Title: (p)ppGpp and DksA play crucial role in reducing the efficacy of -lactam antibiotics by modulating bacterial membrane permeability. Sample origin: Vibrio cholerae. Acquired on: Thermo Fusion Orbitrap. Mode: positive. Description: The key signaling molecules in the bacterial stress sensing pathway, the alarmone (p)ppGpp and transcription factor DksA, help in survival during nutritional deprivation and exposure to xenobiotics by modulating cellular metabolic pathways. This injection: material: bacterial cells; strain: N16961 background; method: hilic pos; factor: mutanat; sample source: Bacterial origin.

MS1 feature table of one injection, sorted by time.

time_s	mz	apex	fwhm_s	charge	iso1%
441	937.5058	5.7e4	9	-	-
441	879.4632	5.6e4	12	-	-
441	941.9760	5.1e4	10	-	-
441	568.9795	4.9e4	10	-	-
441	502.9713	4.7e4	16	-	-
441	731.9557	4.6e4	12	-	-
441	778.4718	4.6e4	10	-	-
441	970.9981	4.5e4	7	-	-
441	328.9542	4.4e4	17	-	-
441	478.9791	4.4e4	9	-	-
441	918.0162	4.1e4	7	-	-
441	758.9818	3.5e4	9	-	-
441	434.9842	2.8e4	16	-	-
441	860.4753	2.7e4	10	-	-
443	884.5232	6.1e4	9	-	-
443	590.0030	5.4e4	9	-	-
443	925.5252	5.4e4	9	-	-
443	982.9793	4.9e4	10	-	-
443	795.5118	4.1e4	9	-	-
443	486.9764	3.9e4	14	-	-
443	492.9601	3.8e4	14	-	-
443	187.0257	3.7e4	17	-	-
443	574.9631	3.6e4	14	-	-
443	635.9774	3.0e4	7	-	-
445	990.4876	6.1e4	9	-	-
445	467.1022	5.6e4	19	-	-
445	821.9850	5.6e4	7	-	-
445	826.9813	4.7e4	10	-	-
445	187.0276	4.2e4	14	-	-
445	269.0395	4.1e4	12	-	-
445	269.2577	2.9e4	16	-	-
445	187.0189	2.5e4	14	-	-
445	105.0034	2.4e4	19	-	-
447	681.9407	6.1e4	16	-	-
447	516.9668	4.6e4	7	-	-
447	268.9515	3.2e4	9	-	-
448	348.9262	5.6e4	5	-	-
448	414.8979	4.3e4	5	-	-
448	129.9569	4.2e4	21	-	-
448	132.9050	4.2e4	5	-	-
450	226.9046	6.1e4	7	-	-
450	340.8821	5.8e4	5	-	-
450	215.1254	5.2e4	32	-	-
450	332.8949	4.9e4	7	-	-
450	402.8827	3.7e4	5	-	-
450	296.9182	2.9e4	5	-	-
450	226.9305	2.7e4	7	-	-
450	252.9284	2.5e4	5	-	-
450	273.1672	2.1e4	12	-	-
450	374.8796	2.0e4	5	-	-
450	258.9358	2.0e4	7	-	-
452	184.9200	6.3e4	11	-	-
452	290.8843	5.7e4	9	-	-
452	146.9256	4.0e4	12	-	-
452	142.9481	3.0e4	14	-	-
452	262.9815	2.1e4	9	-	-
452	180.9784	1.7e4	23	-	-
452	310.8476	1.6e4	11	-	-
452	392.8327	1.4e4	7	-	-
452	454.8331	1.4e4	9	-	-
452	296.3061	1.3e4	51	-	-
452	476.8152	1.3e4	7	-	-
452	390.8534	1.2e4	7	-	-
452	268.9023	1.1e4	9	-	-
452	516.8339	9.8e3	9	-	-
452	324.8817	9.6e3	9	-	-
452	372.8301	9.3e3	12	-	-
452	186.9181	6.9e3	7	-	-
452	224.9126	6.6e3	11	-	-
452	246.8678	5.4e3	9	-	-
454	308.8504	4.9e4	11	-	-
454	242.8786	3.9e4	11	-	-
454	202.8860	2.0e4	14	-	-
454	348.8430	1.8e4	7	-	-
454	306.8583	1.7e4	14	-	-
454	282.8970	1.5e4	18	-	-
454	348.8688	1.5e4	12	-	-
454	260.8448	1.5e4	18	-	-
454	302.8344	1.3e4	12	-	-
454	312.8922	1.2e4	7	-	-
454	364.8169	1.1e4	12	-	-
454	244.8758	1.0e4	14	-	-
454	244.8709	9.2e3	9	-	-
454	262.8418	9.2e3	20	-	-
454	538.8156	8.2e3	9	-	-
454	430.7886	7.6e3	11	-	-
454	186.1601	6.8e3	27	-	-
454	654.7462	5.8e3	12	-	-
454	169.0374	5.7e3	76	-	-
455	203.2230	4.9e4	174	1	14
455	218.9174	1.9e4	20	-	-
455	300.8372	1.7e4	11	-	-
455	358.9801	1.4e4	128	-	-
455	138.9384	1.3e4	48	-	-
455	326.8217	1.2e4	16	-	-
455	382.7828	1.0e4	16	-	-
455	470.8070	9.8e3	9	-	-
455	408.8066	9.2e3	11	-	-
455	320.8006	8.4e3	16	-	-
455	286.8684	8.3e3	16	-	-
